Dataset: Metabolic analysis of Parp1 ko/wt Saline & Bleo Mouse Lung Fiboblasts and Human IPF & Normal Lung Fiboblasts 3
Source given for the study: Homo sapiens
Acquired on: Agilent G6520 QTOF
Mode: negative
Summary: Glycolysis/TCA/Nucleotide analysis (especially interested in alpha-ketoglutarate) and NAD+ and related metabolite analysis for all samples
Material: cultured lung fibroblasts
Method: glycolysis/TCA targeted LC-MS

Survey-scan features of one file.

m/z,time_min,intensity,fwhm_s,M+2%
281.247,30.40,1.7e3,160,-
325.185,30.40,8.3e2,21,-
274.054,30.42,9.5e2,7,-
152.936,30.47,8.8e2,8,-
173.002,30.50,1.0e3,9,-
274.050,30.57,1.0e3,19,-
685.603,30.60,9.1e2,12,-
116.928,30.62,8.6e2,24,-
281.247,30.64,1.7e3,75,-
258.920,30.65,8.2e2,86,-
194.907,30.70,1.6e3,27,-
724.488,30.70,1.0e3,19,-
417.071,30.70,8.8e2,26,-
325.018,30.70,8.4e2,28,-
263.050,30.72,1.1e3,11,-
725.509,30.75,9.6e2,40,-
223.020,30.75,9.0e2,30,-
305.021,30.77,1.0e3,22,-
171.102,30.85,9.6e2,39,-
173.005,30.87,1.1e3,7,-
693.970,30.90,1.0e3,103,-
116.971,30.92,1.5e3,30,-
305.023,30.92,1.2e3,8,-
935.965,30.92,1.1e3,5,-
785.979,30.92,8.3e2,5,-
357.930,30.92,8.1e2,46,-
347.008,30.94,9.3e2,73,-
248.045,30.95,1.3e3,10,-
603.959,31.02,8.2e2,59,-
177.039,31.02,7.9e2,19,-
796.022,31.05,8.8e2,44,-
293.177,31.12,8.8e2,76,-
685.606,31.12,8.8e2,15,-
263.052,31.14,1.1e3,21,-
299.002,31.15,9.2e2,67,-
156.990,31.17,7.9e2,56,-
174.990,31.19,8.1e2,49,-
345.088,31.19,7.8e2,34,-
176.986,31.20,1.1e3,130,-
171.100,31.25,1.1e3,25,-
223.019,31.25,7.8e2,24,-
1008.003,31.32,1.1e3,187,-
227.201,31.34,1.7e3,117,-
285.100,31.35,2.8e3,355,-
151.053,31.35,8.1e2,39,-
269.245,31.37,9.9e2,9,-
263.049,31.39,1.2e3,10,-
345.084,31.39,8.0e2,27,-
150.935,31.40,8.5e2,22,-
143.108,31.47,1.0e3,14,-
171.103,31.47,8.5e2,10,-
269.248,31.49,8.3e2,33,-
232.922,31.54,1.2e3,4,-
715.975,31.54,8.9e2,43,-
152.935,31.55,9.5e2,53,-
156.989,31.67,7.8e2,35,-
227.201,31.69,1.5e3,75,-
173.004,31.69,9.6e2,24,-
171.101,31.69,9.1e2,25,-
171.137,31.70,1.7e3,176,-
129.091,31.70,9.8e2,97,-
685.601,31.70,9.6e2,73,-
999.014,31.70,9.2e2,64,-
150.936,31.70,8.8e2,18,-
725.508,31.70,8.0e2,88,-
284.267,31.72,1.6e3,180,-
271.159,31.72,8.9e2,32,-
194.906,31.74,1.3e3,99,-
723.487,31.77,9.6e2,20,-
299.003,31.77,7.9e2,7,-
176.987,31.82,1.3e3,41,-
232.924,31.84,1.2e3,28,-
305.023,31.89,7.8e2,8,-
174.987,31.95,8.5e2,9,-
305.018,31.95,8.1e2,7,-
152.933,32.02,8.8e2,16,-
723.484,32.04,1.0e3,30,-
235.180,32.05,1.2e3,34,-
209.068,32.07,7.9e2,6,-
232.922,32.12,8.3e2,6,-
194.909,32.14,9.2e2,6,-
271.084,32.14,8.5e2,34,-
173.006,32.17,8.5e2,11,-
152.935,32.19,8.0e2,15,-
715.969,32.20,9.0e2,28,-
983.998,32.22,2.0e3,141,-
281.248,32.22,1.6e3,30,-
284.268,32.22,1.3e3,25,-
263.049,32.22,9.9e2,8,-
150.933,32.22,9.3e2,17,-
293.180,32.22,8.2e2,19,-
269.247,32.24,9.2e2,21,-
171.100,32.24,8.8e2,8,-
176.044,32.27,1.8e3,150,-
210.929,32.27,1.2e3,50,-
347.010,32.27,7.9e2,39,-
792.577,32.29,8.2e2,16,-
136.933,32.29,8.0e2,47,-
723.493,32.35,9.4e2,18,-
258.921,32.39,8.6e2,26,-
281.250,32.40,1.4e3,9,-
174.989,32.40,8.3e2,58,-
241.218,32.42,1.7e3,12,-
199.168,32.42,9.5e2,17,-
116.928,32.45,8.2e2,21,-
263.053,32.49,1.1e3,63,-
274.052,32.50,1.1e3,34,-
724.493,32.52,9.8e2,22,-
305.019,32.52,9.1e2,17,-
193.051,32.55,1.7e3,8,-
232.922,32.55,1.1e3,22,-
263.051,32.60,1.0e3,25,-
152.935,32.62,7.8e2,43,-
232.925,32.70,1.0e3,9,-
724.484,32.70,9.1e2,10,-
1176.234,32.72,1.8e3,5,-
941.002,32.72,1.5e3,144,-
1046.006,32.72,1.2e3,33,-
897.016,32.72,1.0e3,51,-
796.021,32.72,8.1e2,29,-
253.218,32.74,1.1e3,13,-
982.290,32.77,9.3e2,13,-
258.917,32.77,8.9e2,24,-
150.932,32.82,8.1e2,9,-
208.935,32.84,1.8e3,12,-
116.971,32.85,1.5e3,100,-
223.019,32.85,8.1e2,56,-
724.982,32.92,8.5e2,46,-
232.924,33.02,1.1e3,33,-
724.493,33.02,9.1e2,27,-
263.050,33.05,1.1e3,15,-
129.091,33.07,1.2e3,108,-
241.216,33.09,2.1e3,110,-
724.487,33.14,9.8e2,11,-
194.906,33.17,1.2e3,26,-
299.003,33.17,1.0e3,28,-
253.215,33.19,1.1e3,14,-
723.491,33.19,9.3e2,46,-
176.986,33.20,1.2e3,44,-
347.014,33.20,8.3e2,13,-
305.018,33.25,1.1e3,12,-
1034.989,33.27,1.2e3,24,-
92.927,33.29,8.8e2,62,-
232.926,33.29,8.3e2,10,-
152.935,33.32,1.1e3,36,-
253.218,33.34,1.0e3,14,-
269.245,33.34,8.6e2,36,-
121.030,33.35,1.0e3,5,-
263.049,33.42,1.2e3,7,-
177.038,33.44,1.0e3,40,-
345.087,33.44,8.3e2,53,-
693.970,33.47,1.1e3,98,-
305.018,33.47,8.7e2,13,-
1046.004,33.47,8.0e2,29,-
796.020,33.47,8.0e2,53,-
194.907,33.50,1.1e3,27,-
176.042,33.52,1.5e3,16,-
171.101,33.55,1.1e3,107,-
227.202,33.57,1.5e3,7,-
209.070,33.57,8.0e2,25,-
785.977,33.59,1.7e3,5,-
263.054,33.59,1.3e3,19,-
210.932,33.60,1.2e3,8,-
235.182,33.67,9.9e2,14,-
305.023,33.67,9.3e2,15,-
156.989,33.69,8.7e2,70,-
130.087,33.70,8.5e2,18,-
193.051,33.74,1.6e3,8,-
978.967,33.74,8.5e2,13,-
253.216,33.82,1.4e3,38,-
194.904,33.82,1.0e3,11,-
227.202,33.84,1.4e3,10,-
232.924,33.84,1.0e3,54,-
235.178,33.89,1.4e3,33,-
210.929,33.89,1.1e3,26,-
150.935,33.89,9.2e2,73,-
152.933,33.90,8.3e2,44,-
174.986,33.99,8.7e2,10,-
176.987,34.04,1.4e3,27,-
183.005,34.04,8.4e2,39,-
173.004,34.05,8.1e2,13,-
983.998,34.07,2.1e3,92,-
151.053,34.07,9.9e2,39,-
210.931,34.10,1.1e3,11,-
345.090,34.14,8.6e2,15,-
174.989,34.14,7.9e2,16,-
261.057,34.15,3.6e3,385,-
210.926,34.15,9.9e2,8,-
305.015,34.19,9.1e2,11,-
210.930,34.32,1.1e3,16,-
281.246,34.39,1.6e3,16,-
116.973,34.42,1.3e3,10,-
258.921,34.42,8.6e2,48,-
130.086,34.44,8.6e2,27,-
269.246,34.47,8.8e2,29,-
693.971,34.52,1.1e3,20,-
210.926,34.54,8.8e2,13,-
345.089,34.64,8.4e2,8,-
194.905,34.69,1.2e3,50,-
693.974,34.72,1.0e3,13,-
199.169,34.75,7.9e2,26,-
174.956,34.77,7.9e2,8,-
174.989,34.79,9.9e2,25,-
173.004,34.84,9.0e2,12,-
210.929,34.89,1.0e3,23,-
